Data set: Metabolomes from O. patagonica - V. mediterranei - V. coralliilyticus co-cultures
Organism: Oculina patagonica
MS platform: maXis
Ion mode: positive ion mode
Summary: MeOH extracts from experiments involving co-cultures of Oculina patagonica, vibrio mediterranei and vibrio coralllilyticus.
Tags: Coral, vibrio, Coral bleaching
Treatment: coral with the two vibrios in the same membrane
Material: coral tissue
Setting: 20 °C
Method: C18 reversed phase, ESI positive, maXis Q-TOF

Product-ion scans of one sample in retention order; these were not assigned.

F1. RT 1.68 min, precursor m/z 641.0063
(187.1144, 156)
(231.1080, 180)
(303.7238, 116)
(327.0329, 170)
(343.1414, 148)
(360.1602, 183)
(396.9431, 232)
(412.9675, 168)
(417.7201, 86)
(418.8909, 111)
(457.2360, 131)
(478.7671, 158)
(489.0976, 119)
(490.7418, 106)
(497.1712, 188)
(527.1960, 99)
(542.0040, 148)
(543.0129, 106)
(559.1119, 170)
(561.9976, 156)
(583.0269, 212)
(597.2715, 126)
(602.0234, 1000)
(604.0156, 183)
(617.9749, 205)
(630.9922, 198)
(639.2929, 131)
(641.0069, 578)

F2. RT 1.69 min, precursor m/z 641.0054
(132.0762, 266)
(198.1126, 232)
(279.9875, 288)
(284.0660, 291)
(289.0617, 201)
(332.0449, 207)
(379.0428, 211)
(391.1814, 118)
(395.9457, 285)
(411.1969, 102)
(468.7349, 124)
(493.0257, 130)
(503.2092, 149)
(513.9263, 105)
(519.9747, 149)
(523.0795, 124)
(529.1723, 263)
(571.2643, 291)
(582.0283, 161)
(583.7239, 241)
(584.2354, 235)
(596.9684, 152)
(602.0273, 1000)
(603.0297, 204)
(603.0709, 235)
(619.9844, 226)
(620.0154, 241)
(639.2670, 161)

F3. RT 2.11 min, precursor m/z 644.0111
(105.1133, 151)
(159.1163, 220)
(160.0499, 100)
(249.9721, 108)
(260.1644, 106)
(315.1879, 163)
(336.0082, 94)
(341.1789, 127)
(385.2274, 166)
(388.1095, 132)
(397.7231, 147)
(402.7864, 88)
(432.1322, 105)
(434.1204, 148)
(454.2351, 88)
(478.9107, 112)
(486.2770, 111)
(496.2761, 94)
(504.1705, 120)
(518.0054, 145)
(537.7584, 112)
(559.0153, 148)
(562.0313, 150)
(602.0189, 181)
(604.0334, 72)
(613.2783, 82)
(642.3581, 108)
(644.0019, 1000)

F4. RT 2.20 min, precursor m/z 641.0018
(141.0966, 189)
(239.1504, 140)
(309.9895, 232)
(339.2378, 201)
(354.0296, 177)
(373.9547, 125)
(411.1652, 228)
(414.2308, 150)
(415.1939, 191)
(428.1665, 111)
(430.0984, 255)
(463.0785, 212)
(476.1129, 214)
(492.1050, 166)
(494.9829, 127)
(497.1653, 140)
(500.1066, 156)
(525.6873, 185)
(533.5850, 179)
(537.1354, 197)
(550.1640, 172)
(562.9945, 121)
(564.1896, 123)
(567.7296, 146)
(583.2301, 140)
(602.0205, 1000)
(637.9306, 156)
(641.0110, 466)

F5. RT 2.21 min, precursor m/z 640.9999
(226.0695, 270)
(259.0913, 228)
(315.1378, 240)
(331.2081, 407)
(354.9596, 165)
(373.9582, 192)
(429.1130, 156)
(438.1877, 114)
(460.3163, 147)
(469.0862, 296)
(470.2333, 165)
(488.2499, 222)
(496.9803, 111)
(499.1659, 219)
(509.9467, 204)
(513.2749, 270)
(562.0079, 258)
(578.2251, 162)
(591.4918, 147)
(601.9641, 207)
(602.0304, 1000)
(603.0334, 958)
(603.2102, 189)
(604.0331, 189)
(617.9677, 156)
(618.9853, 180)
(619.9492, 192)
(639.2499, 213)

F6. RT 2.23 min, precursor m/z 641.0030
(185.1303, 94)
(203.0663, 142)
(211.1198, 177)
(215.1012, 138)
(229.1251, 129)
(296.1030, 101)
(370.0158, 99)
(373.1804, 87)
(382.1184, 94)
(445.1871, 119)
(447.1872, 82)
(453.1453, 99)
(462.0322, 90)
(464.2596, 110)
(526.8578, 99)
(558.0444, 103)
(562.0121, 105)
(565.7175, 140)
(593.2777, 126)
(602.0222, 1000)
(602.1057, 238)
(603.0131, 186)
(603.9655, 105)
(614.2487, 108)
(619.9415, 110)
(622.9681, 131)
(637.9476, 147)
(641.0093, 195)

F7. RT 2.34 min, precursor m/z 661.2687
(102.0572, 488)
(130.0472, 139)
(158.0454, 683)
(158.0994, 165)
(161.0879, 159)
(171.1103, 181)
(181.0642, 169)
(185.1215, 132)
(187.1071, 215)
(217.0845, 337)
(227.0670, 427)
(245.0371, 236)
(245.0789, 903)
(247.0846, 128)
(280.1375, 144)
(287.0897, 734)
(288.0783, 134)
(320.0906, 327)
(342.1073, 158)
(348.1773, 145)
(402.1122, 1000)
(403.1143, 361)
(473.1903, 134)
(474.1866, 211)
(501.1899, 467)
(602.0148, 154)
(622.0237, 406)
(643.8042, 134)

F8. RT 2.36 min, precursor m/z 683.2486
(217.0824, 149)
(238.9291, 141)
(245.0874, 149)
(246.2934, 151)
(253.1053, 177)
(282.1412, 217)
(357.0101, 215)
(367.6653, 149)
(380.1273, 162)
(419.0512, 168)
(424.0897, 185)
(455.1597, 171)
(467.0568, 153)
(495.1830, 141)
(507.6755, 211)
(526.2229, 732)
(538.0824, 156)
(552.2325, 179)
(570.7533, 154)
(576.2213, 143)
(582.2580, 171)
(598.1506, 154)
(612.2042, 169)
(616.2249, 177)
(622.0627, 179)
(665.3113, 171)
(679.9629, 143)
(683.2444, 1000)

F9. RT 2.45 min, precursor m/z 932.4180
(129.1019, 111)
(171.0730, 133)
(213.0868, 141)
(244.1245, 364)
(248.7985, 139)
(286.1439, 119)
(326.1717, 182)
(348.1724, 104)
(355.1521, 135)
(374.1795, 91)
(442.2104, 106)
(459.6665, 162)
(469.2550, 106)
(512.2543, 108)
(513.1335, 142)
(523.1036, 91)
(541.2964, 123)
(542.1897, 141)
(560.2516, 448)
(561.2635, 165)
(585.2566, 134)
(586.2295, 91)
(599.6710, 103)
(644.0020, 149)
(688.3588, 154)
(690.3432, 157)
(897.6167, 100)
(932.4189, 1000)

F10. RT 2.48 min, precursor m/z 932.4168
(129.1012, 178)
(169.0656, 77)
(213.0826, 81)
(214.0864, 65)
(226.1173, 72)
(229.1220, 72)
(235.0955, 113)
(244.1308, 129)
(326.1700, 106)
(341.1785, 66)
(444.2110, 64)
(470.2189, 106)
(478.2371, 80)
(560.2532, 192)
(561.2477, 84)
(585.2593, 109)
(622.0323, 67)
(648.2986, 68)
(670.3514, 160)
(698.3248, 173)
(699.3216, 131)
(863.1531, 65)
(871.8937, 68)
(891.4990, 65)
(907.4297, 63)
(915.3669, 69)
(925.3561, 68)
(932.4234, 1000)

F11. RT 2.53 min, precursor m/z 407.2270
(129.1013, 627)
(130.0497, 404)
(148.0628, 845)
(165.0523, 346)
(185.0953, 310)
(185.1247, 205)
(185.1688, 303)
(199.1076, 313)
(201.1245, 301)
(207.1659, 213)
(217.0825, 223)
(226.1268, 225)
(227.1035, 279)
(233.0973, 436)
(253.1681, 739)
(254.1712, 263)
(259.0273, 218)
(260.0976, 308)
(269.1752, 447)
(270.1948, 933)
(309.2223, 276)
(319.7064, 213)
(341.2761, 213)
(352.2388, 260)
(355.2121, 261)
(368.2817, 288)
(369.2659, 1000)
(370.2703, 326)

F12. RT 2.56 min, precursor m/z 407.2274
(102.0570, 138)
(114.0747, 87)
(121.0421, 67)
(129.1019, 104)
(130.0495, 200)
(148.0594, 298)
(185.1020, 69)
(192.1534, 69)
(196.9120, 70)
(197.0954, 75)
(199.1102, 82)
(201.1272, 112)
(211.1504, 86)
(227.1060, 333)
(235.1212, 86)
(253.1663, 1000)
(255.1831, 259)
(259.0950, 92)
(263.1457, 153)
(270.1920, 411)
(271.1909, 71)
(284.1671, 86)
(320.1696, 74)
(341.2646, 227)
(342.2661, 76)
(355.2120, 114)
(369.2602, 438)
(370.2822, 69)

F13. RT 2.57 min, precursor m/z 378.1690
(96.0514, 193)
(102.0534, 173)
(115.9608, 177)
(120.0723, 198)
(130.1573, 208)
(133.0336, 191)
(136.0772, 387)
(141.1062, 164)
(146.0858, 212)
(156.0601, 183)
(167.0790, 185)
(169.0945, 225)
(169.1367, 237)
(185.1887, 177)
(187.1028, 233)
(191.0777, 202)
(195.0771, 293)
(197.1378, 195)
(199.1058, 216)
(201.1256, 1000)
(201.1747, 166)
(220.0996, 181)
(240.1278, 287)
(255.1173, 216)
(263.1418, 486)
(291.8492, 177)
(326.1074, 170)
(354.1456, 173)

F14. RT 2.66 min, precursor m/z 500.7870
(102.0557, 105)
(129.1009, 501)
(155.0818, 191)
(157.0960, 234)
(159.0783, 257)
(169.0579, 96)
(195.0776, 194)
(201.1248, 1000)
(203.1055, 155)
(213.0853, 147)
(229.1198, 422)
(230.1139, 593)
(231.1202, 145)
(242.1877, 485)
(243.1408, 111)
(243.1865, 135)
(258.1471, 424)
(270.1061, 96)
(270.1790, 106)
(274.1420, 718)
(275.1455, 99)
(323.1690, 97)
(330.1859, 96)
(341.1837, 149)
(371.2328, 212)
(372.2328, 93)
(402.2375, 399)
(491.7935, 98)

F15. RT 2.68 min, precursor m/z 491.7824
(129.1078, 221)
(141.1075, 224)
(142.1252, 211)
(147.1163, 321)
(169.1006, 175)
(169.1341, 166)
(183.1523, 390)
(185.1725, 180)
(187.1079, 215)
(187.1435, 164)
(197.1319, 232)
(203.1008, 467)
(211.1441, 235)
(213.0888, 327)
(213.1620, 197)
(215.1368, 464)
(226.1201, 185)
(230.0797, 419)
(231.1127, 393)
(244.1661, 1000)
(245.1668, 264)
(266.1082, 164)
(302.1304, 181)
(304.1688, 171)
(325.1910, 479)
(341.1830, 433)
(358.2088, 283)
(396.2369, 260)

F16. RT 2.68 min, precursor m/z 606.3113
(102.0524, 338)
(129.1029, 233)
(130.0477, 206)
(135.0276, 168)
(136.0779, 148)
(141.1052, 153)
(147.1137, 167)
(155.0900, 156)
(170.0642, 151)
(177.1018, 153)
(182.0791, 328)
(183.1105, 269)
(199.1053, 393)
(199.1498, 294)
(201.0731, 146)
(203.1060, 216)
(209.0896, 182)
(244.1294, 160)
(246.0598, 148)
(253.1236, 163)
(255.1095, 156)
(256.1452, 162)
(259.0715, 160)
(279.1314, 1000)
(316.1465, 177)
(418.2081, 170)
(508.6646, 177)
(526.2996, 187)

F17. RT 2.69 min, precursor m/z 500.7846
(124.0834, 84)
(129.1090, 155)
(132.0994, 77)
(171.0838, 102)
(175.1181, 123)
(185.1660, 81)
(187.1074, 85)
(201.1217, 125)
(206.9889, 73)
(213.0893, 222)
(213.1236, 83)
(219.0541, 86)
(226.1273, 83)
(230.1114, 1000)
(237.0888, 74)
(242.1489, 112)
(243.1423, 77)
(248.1480, 76)
(271.1074, 90)
(274.1419, 102)
(302.1191, 111)
(341.1804, 113)
(343.1784, 97)
(344.1709, 80)
(356.2461, 96)
(408.1336, 72)
(409.0974, 72)
(495.3145, 78)

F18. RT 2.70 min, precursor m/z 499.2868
(129.0984, 442)
(141.0692, 152)
(142.1252, 179)
(148.0651, 207)
(154.0467, 176)
(157.0959, 218)
(162.0482, 159)
(173.1340, 222)
(186.0560, 152)
(197.0832, 189)
(198.0890, 159)
(201.1203, 247)
(213.0895, 369)
(227.1261, 172)
(230.1158, 1000)
(242.1282, 172)
(244.1648, 160)
(252.0974, 166)
(292.2093, 167)
(304.6694, 193)
(343.1989, 154)
(351.2574, 160)
(352.1885, 154)
(367.2388, 188)
(416.6857, 162)
(457.2503, 196)
(480.2007, 157)
(497.2784, 215)

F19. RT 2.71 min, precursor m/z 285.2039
(101.1081, 121)
(105.0678, 194)
(114.0671, 162)
(117.0742, 233)
(121.0819, 119)
(130.8811, 126)
(147.1126, 797)
(148.1191, 128)
(154.0482, 121)
(158.0812, 183)
(183.1105, 229)
(185.0895, 185)
(185.1710, 190)
(187.0711, 135)
(198.9736, 124)
(199.1053, 131)
(199.1450, 117)
(211.1424, 110)
(212.0450, 123)
(227.1445, 112)
(234.1543, 165)
(240.2278, 176)
(244.1644, 1000)
(244.2178, 144)
(245.1670, 318)
(246.1391, 211)
(246.1768, 128)
(265.1619, 183)

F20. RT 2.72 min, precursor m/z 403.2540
(101.0705, 49)
(104.0535, 135)
(120.0621, 66)
(129.1010, 197)
(136.0739, 95)
(137.0780, 55)
(141.0970, 52)
(143.1176, 1000)
(144.1207, 92)
(156.0987, 70)
(171.1114, 70)
(172.1156, 54)
(173.1301, 72)
(183.1462, 69)
(187.1142, 68)
(189.1266, 63)
(200.1912, 59)
(201.1244, 136)
(202.1268, 53)
(203.1413, 94)
(215.1054, 53)
(215.1380, 310)
(230.1443, 67)
(233.1475, 153)
(262.1448, 68)
(267.1051, 63)
(282.1749, 54)
(340.1676, 64)

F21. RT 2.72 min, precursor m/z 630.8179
(101.0737, 248)
(129.1014, 193)
(149.0712, 147)
(167.0802, 223)
(201.1233, 174)
(212.1020, 149)
(212.1371, 205)
(226.1146, 572)
(244.0972, 212)
(244.1266, 358)
(259.0902, 153)
(317.1430, 203)
(326.1731, 223)
(357.2466, 155)
(416.2319, 176)
(456.6564, 185)
(463.7009, 153)
(504.7822, 158)
(508.7801, 149)
(509.2754, 210)
(542.2373, 227)
(548.2450, 149)
(552.9714, 261)
(558.0168, 160)
(606.2759, 209)
(620.6617, 158)
(621.8355, 209)
(630.8189, 1000)

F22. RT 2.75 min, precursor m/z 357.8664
(112.0746, 203)
(113.0897, 194)
(124.0863, 1000)
(129.1048, 900)
(130.0639, 200)
(132.1016, 168)
(137.0585, 213)
(141.0994, 237)
(142.0816, 205)
(143.1104, 211)
(151.0654, 173)
(157.0987, 198)
(165.0574, 332)
(187.1414, 271)
(189.1240, 375)
(201.1214, 484)
(203.1463, 175)
(207.1128, 168)
(210.2686, 171)
(228.1180, 192)
(235.1157, 411)
(245.0790, 282)
(252.1679, 190)
(281.1272, 488)
(294.1775, 169)
(321.1170, 168)
(336.1494, 186)
(356.1694, 185)

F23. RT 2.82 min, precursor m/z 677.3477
(99.0601, 104)
(143.1182, 194)
(153.0725, 80)
(153.0988, 72)
(165.0495, 85)
(171.1115, 428)
(172.1146, 102)
(172.1739, 75)
(182.0804, 266)
(183.0940, 112)
(192.0026, 94)
(209.0885, 162)
(225.1646, 111)
(229.1219, 128)
(259.1619, 75)
(270.1795, 439)
(279.1328, 1000)
(279.1809, 72)
(280.1382, 342)
(281.1139, 103)
(326.1604, 75)
(351.2038, 87)
(371.2262, 87)
(399.2232, 109)
(413.1248, 71)
(452.2122, 80)
(547.2914, 114)
(603.0305, 72)

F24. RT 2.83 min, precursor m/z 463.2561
(102.0472, 124)
(110.0738, 146)
(112.0729, 142)
(116.0706, 348)
(136.0759, 382)
(137.0438, 139)
(157.1311, 1000)
(158.1414, 171)
(171.0770, 121)
(175.0894, 122)
(177.1052, 141)
(187.1162, 160)
(188.0694, 138)
(189.0639, 136)
(197.1102, 125)
(230.1517, 119)
(249.0617, 149)
(254.1184, 135)
(259.2068, 164)
(279.1306, 192)
(280.0896, 139)
(299.1760, 132)
(311.1619, 139)
(355.1964, 135)
(380.1485, 121)
(407.2114, 124)
(430.6665, 129)
(452.2327, 124)

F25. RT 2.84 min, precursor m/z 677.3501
(143.1159, 227)
(144.1228, 72)
(156.0865, 65)
(171.1140, 405)
(172.1181, 110)
(173.1247, 76)
(182.0805, 209)
(183.0890, 71)
(187.0708, 81)
(203.0999, 57)
(209.0953, 185)
(215.1048, 59)
(219.0431, 95)
(225.1605, 82)
(227.0989, 53)
(229.1183, 218)
(252.1689, 56)
(261.1366, 51)
(270.1772, 178)
(279.1344, 1000)
(280.1402, 249)
(327.1979, 56)
(345.0737, 57)
(369.1201, 52)
(372.1400, 61)
(399.2288, 76)
(408.1837, 84)
(639.2773, 53)

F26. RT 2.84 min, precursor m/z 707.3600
(129.1025, 167)
(159.0954, 94)
(173.1276, 324)
(181.1013, 101)
(182.0811, 177)
(195.0803, 92)
(201.1207, 562)
(203.1220, 92)
(207.0423, 100)
(209.0884, 128)
(213.0855, 112)
(217.0825, 136)
(226.1142, 98)
(234.1506, 93)
(255.0613, 113)
(255.1678, 166)
(279.0781, 102)
(279.1337, 1000)
(300.1893, 222)
(301.1926, 125)
(384.1180, 124)
(388.2202, 93)
(395.1563, 103)
(415.2176, 98)
(526.6536, 92)
(577.1334, 106)
(644.0469, 106)
(646.0032, 101)

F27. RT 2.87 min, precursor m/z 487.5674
(129.1029, 1000)
(136.0427, 159)
(155.0880, 166)
(185.0955, 669)
(187.0704, 204)
(199.1029, 196)
(201.1248, 175)
(202.1238, 149)
(217.0785, 150)
(219.1437, 160)
(226.0777, 201)
(227.1362, 147)
(230.1529, 154)
(288.0756, 166)
(302.1438, 232)
(308.1772, 147)
(309.1218, 157)
(352.1337, 156)
(364.1249, 179)
(365.0573, 153)
(369.2373, 191)
(383.7068, 151)
(387.0849, 151)
(407.1784, 185)
(409.6977, 197)
(447.7392, 169)
(449.2376, 159)
(456.7167, 160)

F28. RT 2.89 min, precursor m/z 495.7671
(110.0739, 1000)
(129.1019, 169)
(132.1065, 170)
(141.1022, 160)
(143.1173, 453)
(162.0922, 166)
(169.1330, 707)
(171.1142, 375)
(197.1295, 544)
(201.1239, 158)
(221.1073, 215)
(227.1075, 579)
(235.1204, 195)
(239.1193, 168)
(267.1172, 243)
(328.2283, 299)
(331.1767, 611)
(331.6693, 276)
(345.1678, 204)
(356.1480, 348)
(366.6899, 198)
(378.1376, 192)
(396.1555, 316)
(410.7183, 486)
(424.1501, 372)
(465.2118, 525)
(466.2083, 199)
(493.2061, 858)

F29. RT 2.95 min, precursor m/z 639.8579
(150.0583, 187)
(171.1122, 228)
(175.1109, 208)
(181.1003, 1000)
(186.0816, 164)
(208.1099, 400)
(209.0892, 191)
(213.1635, 224)
(252.1638, 202)
(280.1657, 161)
(287.1394, 182)
(327.1349, 271)
(328.2625, 157)
(331.2365, 175)
(412.2047, 211)
(441.2131, 225)
(445.7647, 160)
(454.2566, 175)
(464.9773, 152)
(473.2026, 150)
(488.2549, 207)
(506.2560, 181)
(602.0220, 417)
(602.0644, 246)
(621.6505, 160)
(622.3423, 205)
(630.8561, 593)
(631.3570, 369)

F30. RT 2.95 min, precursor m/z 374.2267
(99.0529, 186)
(110.0736, 281)
(120.0787, 210)
(124.0752, 244)
(129.0976, 284)
(132.0411, 167)
(132.1002, 145)
(142.9979, 139)
(156.0348, 175)
(160.0986, 173)
(164.0967, 175)
(170.1218, 218)
(196.8559, 143)
(197.1332, 190)
(200.1420, 282)
(209.1366, 171)
(215.1385, 1000)
(228.1834, 184)
(232.1384, 139)
(242.1574, 139)
(243.1345, 203)
(246.1297, 147)
(253.0443, 154)
(261.9530, 167)
(266.2076, 190)
(270.9693, 227)
(295.0837, 184)
(365.2159, 158)

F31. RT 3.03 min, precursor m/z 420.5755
(110.0696, 792)
(120.0833, 350)
(129.1009, 323)
(136.0815, 213)
(154.1061, 244)
(157.1039, 266)
(169.0842, 189)
(169.1358, 463)
(173.1278, 277)
(176.0834, 224)
(183.1518, 423)
(186.1019, 195)
(187.1164, 224)
(187.1453, 195)
(188.0706, 213)
(227.1122, 281)
(241.1156, 262)
(253.1651, 1000)
(267.1065, 195)
(270.1938, 840)
(299.2142, 233)
(322.1599, 233)
(338.1243, 208)
(338.8411, 202)
(353.2388, 211)
(362.8272, 217)
(378.1338, 189)
(412.3067, 526)

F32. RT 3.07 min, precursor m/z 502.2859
(113.0443, 166)
(127.0901, 139)
(129.0983, 131)
(143.0964, 142)
(143.1190, 984)
(144.1150, 132)
(157.0942, 176)
(171.1130, 816)
(183.1443, 157)
(185.0921, 222)
(187.1096, 1000)
(187.1442, 218)
(188.1126, 176)
(201.1207, 459)
(215.1009, 238)
(217.1177, 135)
(244.1005, 163)
(250.1503, 131)
(256.1364, 143)
(272.1216, 162)
(272.1744, 149)
(275.1248, 173)
(286.1406, 617)
(297.2418, 131)
(312.1338, 142)
(341.1506, 151)
(388.6920, 135)
(497.2743, 154)

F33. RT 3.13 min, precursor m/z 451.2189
(100.0380, 77)
(105.0660, 51)
(120.0814, 1000)
(121.0822, 94)
(128.1035, 55)
(130.0714, 64)
(130.0885, 77)
(132.0722, 51)
(140.9266, 50)
(143.1180, 396)
(155.0853, 52)
(167.1394, 59)
(168.0277, 51)
(171.1145, 80)
(175.1223, 57)
(201.1225, 77)
(233.0898, 54)
(244.1187, 62)
(271.1520, 54)
(279.9755, 50)
(280.0866, 62)
(281.1125, 133)
(305.1692, 57)
(339.2011, 59)
(350.1670, 57)
(351.2100, 62)
(433.2140, 60)
(441.2713, 51)

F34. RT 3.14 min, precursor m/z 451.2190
(120.0834, 1000)
(121.0699, 128)
(129.0675, 118)
(129.1043, 171)
(141.1049, 202)
(143.1169, 329)
(159.0798, 130)
(159.0932, 120)
(175.0883, 114)
(180.9955, 111)
(189.1153, 114)
(201.1321, 134)
(213.1387, 130)
(216.1193, 118)
(223.1044, 135)
(259.0905, 122)
(261.1013, 110)
(267.1148, 112)
(281.1119, 151)
(282.1201, 209)
(283.1350, 112)
(294.1264, 126)
(297.1754, 116)
(327.2424, 111)
(335.1389, 127)
(341.1717, 131)
(408.2147, 114)
(451.2145, 182)

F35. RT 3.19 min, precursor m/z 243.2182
(95.0808, 284)
(129.0967, 63)
(135.0480, 152)
(154.0724, 146)
(156.1211, 169)
(177.0210, 135)
(182.1503, 92)
(183.1817, 446)
(184.1708, 1000)
(185.1740, 523)
(201.1973, 124)
(226.0142, 114)
(226.1878, 254)
(227.1987, 201)

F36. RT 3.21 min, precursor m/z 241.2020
(97.0967, 189)
(100.0125, 93)
(112.0832, 227)
(114.0981, 81)
(125.0969, 272)
(154.1208, 84)
(158.0095, 71)
(182.1265, 89)
(182.1564, 1000)
(183.1494, 100)
(184.1687, 196)
(208.0823, 111)
(215.0231, 93)
(217.1013, 112)
(223.1792, 128)
(241.2052, 238)

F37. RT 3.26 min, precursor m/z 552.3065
(129.1052, 580)
(143.1207, 522)
(169.1357, 602)
(171.1132, 416)
(197.1306, 596)
(205.0971, 329)
(221.1109, 227)
(227.1052, 261)
(245.1849, 755)
(267.1022, 371)
(297.1923, 213)
(325.1912, 354)
(331.1688, 1000)
(331.6668, 335)
(345.1661, 450)
(345.2392, 271)
(346.7358, 219)
(356.1564, 285)
(366.2668, 259)
(401.7237, 460)
(424.1474, 241)
(465.2101, 408)
(467.2535, 424)
(467.7648, 267)
(475.1977, 205)
(477.1839, 311)
(493.2083, 673)
(520.5052, 289)

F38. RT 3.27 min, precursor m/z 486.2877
(116.0726, 195)
(116.0980, 140)
(120.0833, 1000)
(140.0861, 161)
(157.0994, 237)
(173.1337, 465)
(175.1182, 302)
(185.0959, 282)
(186.0975, 169)
(197.1067, 191)
(201.1244, 897)
(213.1657, 275)
(219.1533, 734)
(220.1546, 153)
(255.1500, 272)
(280.1665, 182)
(281.1692, 159)
(295.1467, 194)
(296.1864, 164)
(298.1765, 199)
(312.1698, 157)
(329.1989, 233)
(363.2220, 587)
(392.7039, 213)
(426.2807, 191)
(426.9228, 157)
(428.2579, 327)
(429.2699, 140)

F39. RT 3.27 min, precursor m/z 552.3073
(143.1190, 655)
(161.1201, 225)
(169.0901, 171)
(197.1249, 250)
(201.1221, 225)
(217.0961, 253)
(239.1128, 275)
(245.1867, 231)
(258.1461, 315)
(268.1703, 268)
(272.1567, 225)
(329.1477, 310)
(331.1637, 601)
(331.6717, 306)
(345.1639, 285)
(345.6600, 183)
(350.1440, 188)
(360.7068, 194)
(402.2199, 262)
(467.2454, 380)
(467.7490, 181)
(486.3063, 190)
(493.2052, 1000)
(494.1946, 394)
(502.7921, 252)
(518.2559, 192)
(521.2023, 195)
(542.2687, 178)

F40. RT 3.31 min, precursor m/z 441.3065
(104.1006, 45)
(112.1487, 43)
(116.0682, 212)
(117.0748, 42)
(120.0817, 80)
(137.0765, 47)
(157.1537, 44)
(177.1001, 49)
(185.1651, 1000)
(186.1440, 50)
(186.1677, 164)
(188.1422, 48)
(195.0696, 54)
(199.1808, 91)
(213.1632, 351)
(214.1209, 49)
(214.1618, 98)
(223.1206, 49)
(226.1635, 50)
(227.1806, 55)
(229.1560, 209)
(240.1361, 92)
(252.1098, 63)
(260.0979, 45)
(276.1359, 51)
(278.1598, 45)
(311.1750, 75)
(350.1581, 47)

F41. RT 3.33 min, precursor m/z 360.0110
(118.0895, 145)
(131.0485, 113)
(149.0592, 98)
(154.0488, 106)
(155.0804, 133)
(156.1036, 103)
(160.0944, 84)
(184.1102, 100)
(184.1669, 516)
(185.1016, 129)
(187.0717, 106)
(197.0129, 125)
(199.1775, 174)
(209.0593, 133)
(219.0584, 117)
(226.0962, 116)
(243.1792, 135)
(243.2200, 1000)
(244.1208, 88)
(244.2269, 119)
(245.1026, 103)
(257.0296, 154)
(258.1380, 127)
(260.1257, 87)
(278.0753, 84)
(285.0158, 90)
(300.1691, 114)
(313.2074, 93)

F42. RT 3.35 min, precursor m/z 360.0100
(100.0929, 103)
(118.0867, 188)
(129.1048, 200)
(155.0100, 66)
(183.1074, 75)
(184.1670, 377)
(184.9150, 102)
(199.1822, 84)
(202.1025, 68)
(203.1154, 67)
(208.1338, 78)
(226.2056, 69)
(227.1865, 97)
(228.1618, 99)
(229.1589, 74)
(243.2169, 1000)
(244.2258, 202)
(245.1824, 104)
(245.9840, 91)
(273.1679, 96)
(298.0819, 83)
(309.1255, 66)
(314.8089, 66)
(316.1774, 96)
(324.1757, 91)
(325.9925, 82)
(337.2368, 72)
(338.1061, 101)

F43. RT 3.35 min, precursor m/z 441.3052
(116.0648, 203)
(119.0412, 156)
(127.0306, 154)
(130.0676, 169)
(152.1391, 194)
(180.1181, 161)
(180.1417, 199)
(183.1132, 309)
(185.1677, 1000)
(187.0886, 201)
(197.0754, 188)
(211.1411, 305)
(213.1618, 423)
(225.1216, 231)
(229.1457, 169)
(236.1286, 154)
(237.1648, 163)
(263.1456, 266)
(277.1622, 161)
(288.0872, 157)
(298.1776, 167)
(303.2168, 226)
(309.9967, 186)
(341.2416, 177)
(386.1585, 157)
(388.2257, 175)
(414.1723, 154)
(421.1813, 209)

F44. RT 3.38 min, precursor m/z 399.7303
(102.0420, 220)
(110.0709, 167)
(118.0838, 307)
(120.0616, 163)
(120.0803, 226)
(120.0990, 154)
(133.9678, 245)
(143.0123, 167)
(161.1026, 399)
(163.1108, 169)
(166.0634, 251)
(229.1226, 175)
(233.1329, 158)
(234.1293, 210)
(244.1304, 187)
(245.1246, 210)
(247.1093, 183)
(251.1495, 1000)
(252.1521, 197)
(255.2114, 169)
(285.1426, 177)
(300.1643, 169)
(313.1302, 237)
(328.9032, 158)
(338.1748, 208)
(342.2430, 158)
(380.7695, 169)
(398.2161, 360)

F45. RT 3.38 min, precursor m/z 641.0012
(122.0930, 518)
(129.1004, 304)
(194.1141, 329)
(203.1102, 343)
(229.1614, 301)
(231.0714, 392)
(249.1033, 332)
(272.1498, 297)
(284.1863, 472)
(286.1481, 336)
(297.1457, 297)
(315.1215, 304)
(331.6635, 385)
(363.1695, 518)
(384.1894, 315)
(384.2616, 350)
(417.1857, 402)
(490.2679, 304)
(516.6801, 531)
(526.3260, 308)
(547.2501, 385)
(578.2042, 336)
(602.0215, 1000)
(609.3273, 318)
(631.8817, 329)
(634.7479, 315)
(639.3146, 573)
(640.9972, 479)

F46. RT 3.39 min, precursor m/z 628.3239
(166.0610, 222)
(175.1202, 179)
(187.1170, 309)
(197.2061, 197)
(200.1519, 206)
(201.0868, 1000)
(207.1093, 200)
(212.1061, 235)
(213.0862, 305)
(214.0878, 222)
(215.1449, 307)
(308.1142, 247)
(312.1660, 228)
(314.1717, 938)
(315.1814, 303)
(397.2028, 290)
(401.1845, 195)
(405.1924, 181)
(413.2034, 185)
(418.2257, 181)
(454.1763, 220)
(463.8116, 177)
(473.2365, 183)
(492.2588, 226)
(508.2773, 208)
(582.2247, 187)
(585.2867, 195)
(599.3477, 358)

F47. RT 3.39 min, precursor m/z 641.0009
(116.0813, 332)
(120.0783, 294)
(125.0794, 287)
(187.1397, 472)
(193.0853, 290)
(199.1372, 434)
(227.1887, 297)
(237.0971, 367)
(286.1487, 318)
(287.1753, 308)
(329.4095, 360)
(398.2263, 287)
(415.2302, 332)
(417.1908, 315)
(468.2300, 329)
(514.8867, 336)
(545.3281, 430)
(548.2651, 339)
(563.2463, 336)
(563.2838, 381)
(590.3252, 297)
(602.0164, 1000)
(607.9549, 556)
(627.2264, 297)
(628.6531, 315)
(637.7347, 357)
(638.3346, 385)
(639.3848, 353)

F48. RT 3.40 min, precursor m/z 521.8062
(97.0288, 202)
(110.0721, 308)
(112.0858, 241)
(120.0786, 1000)
(121.0849, 247)
(143.1180, 503)
(155.1190, 190)
(157.0999, 522)
(171.1102, 394)
(171.1559, 199)
(185.0921, 535)
(201.1236, 581)
(213.1596, 369)
(227.1025, 256)
(263.1385, 264)
(275.0092, 199)
(296.1805, 290)
(298.1751, 219)
(301.1774, 222)
(333.1576, 264)
(363.2223, 303)
(426.2521, 210)
(428.2600, 633)
(436.7434, 273)
(442.2827, 194)
(450.9266, 205)
(479.2105, 205)
(520.3021, 190)

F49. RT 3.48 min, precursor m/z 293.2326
(106.0899, 130)
(118.1222, 115)
(119.0829, 113)
(129.0863, 96)
(132.1070, 116)
(159.1041, 124)
(176.0704, 122)
(176.1202, 225)
(176.9761, 70)
(189.0915, 102)
(194.1904, 89)
(194.8605, 41)
(201.0421, 121)
(212.8731, 109)
(221.1215, 138)
(230.8655, 121)
(235.1614, 129)
(237.1669, 1000)
(238.1749, 152)
(247.0233, 102)
(253.8359, 68)
(255.1281, 215)
(264.1478, 81)
(264.1911, 96)
(265.1965, 147)
(275.0023, 62)
(286.0487, 86)
(293.2326, 143)

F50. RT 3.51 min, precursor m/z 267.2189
(97.0611, 142)
(98.0723, 174)
(111.8887, 112)
(112.0886, 171)
(113.0932, 206)
(130.0984, 144)
(133.0971, 102)
(139.0407, 115)
(149.0615, 115)
(159.1206, 120)
(190.1647, 99)
(208.1782, 142)
(225.1936, 52)
(232.1214, 119)
(258.1058, 129)
(261.1276, 60)
(267.2176, 1000)

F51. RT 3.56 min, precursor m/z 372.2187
(115.0605, 83)
(121.0642, 134)
(147.9483, 58)
(157.1311, 147)
(162.1293, 241)
(165.0918, 117)
(167.0708, 130)
(172.0659, 84)
(175.1226, 48)
(188.0452, 69)
(224.1402, 55)
(226.9706, 90)
(228.9147, 102)
(239.0353, 64)
(249.9680, 87)
(252.9290, 59)
(268.1086, 82)
(270.9821, 108)
(289.9876, 97)
(294.2024, 76)
(296.9385, 52)
(313.1004, 62)
(321.0073, 80)
(328.2138, 51)
(353.9600, 122)
(372.2151, 1000)
